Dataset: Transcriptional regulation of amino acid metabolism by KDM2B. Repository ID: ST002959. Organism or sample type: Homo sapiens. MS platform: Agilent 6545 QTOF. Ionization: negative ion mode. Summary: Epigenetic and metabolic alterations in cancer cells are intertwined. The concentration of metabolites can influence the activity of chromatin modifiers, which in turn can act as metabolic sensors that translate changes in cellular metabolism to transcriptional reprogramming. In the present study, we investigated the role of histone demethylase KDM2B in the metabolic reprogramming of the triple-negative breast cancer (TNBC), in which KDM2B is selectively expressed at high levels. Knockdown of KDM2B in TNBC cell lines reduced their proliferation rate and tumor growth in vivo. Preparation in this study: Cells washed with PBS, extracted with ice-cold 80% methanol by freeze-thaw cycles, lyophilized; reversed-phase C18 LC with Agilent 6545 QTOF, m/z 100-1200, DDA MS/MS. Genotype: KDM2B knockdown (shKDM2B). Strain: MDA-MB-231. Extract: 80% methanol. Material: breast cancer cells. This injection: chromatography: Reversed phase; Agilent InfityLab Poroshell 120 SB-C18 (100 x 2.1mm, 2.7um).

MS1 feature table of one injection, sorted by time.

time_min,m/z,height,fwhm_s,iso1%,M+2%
1.21,485.6671,8.9e5,4,-,-
1.21,644.5745,8.1e5,6,-,-
1.21,515.6455,7.7e5,3,-,-
1.21,543.6255,6.7e5,3,-,-
1.21,545.6222,6.5e5,3,-,-
1.21,487.6633,6.2e5,4,-,-
1.21,556.5968,6.2e5,3,-,-
1.21,344.7302,6.0e5,4,-,-
1.21,455.6895,6.0e5,3,-,-
1.21,354.7796,5.7e5,4,-,-
1.21,513.6467,5.3e5,3,-,-
1.21,624.5871,4.9e5,3,-,-
1.21,603.5815,4.7e5,3,-,-
1.21,369.7488,4.5e5,3,-,-
1.21,368.7499,4.3e5,4,-,-
1.21,546.6219,4.2e5,3,-,-
1.21,494.8111,3.7e5,3,-,-
1.22,272.8425,7.2e6,4,-,-
1.22,330.8013,5.2e6,4,-,-
1.22,388.7593,4.5e6,4,-,-
1.22,260.9787,1.6e6,3,-,-
1.22,203.0196,1.3e6,3,-,-
1.22,262.9760,8.7e5,3,-,-
1.22,181.9649,7.6e5,5,-,-
1.22,318.9375,7.5e5,3,-,-
1.22,283.9447,7.5e5,4,-,-
1.22,320.9341,6.4e5,3,-,-
1.22,346.7746,5.6e5,3,-,-
1.22,393.9078,4.9e5,3,-,-
1.22,436.8519,4.9e5,3,-,-
1.22,205.0167,4.3e5,3,-,-
1.22,401.8588,4.1e5,3,-,-
1.23,215.0323,1.0e8,5,7,35
1.23,212.8862,1.2e7,5,-,-
1.23,145.0607,9.8e6,4,-,-
1.23,124.0060,2.6e6,4,-,-
1.23,126.9037,1.9e6,5,-,-
1.23,213.0165,1.8e6,3,-,-
1.23,450.7593,1.6e6,3,-,-
1.23,225.9856,1.5e6,5,5,34
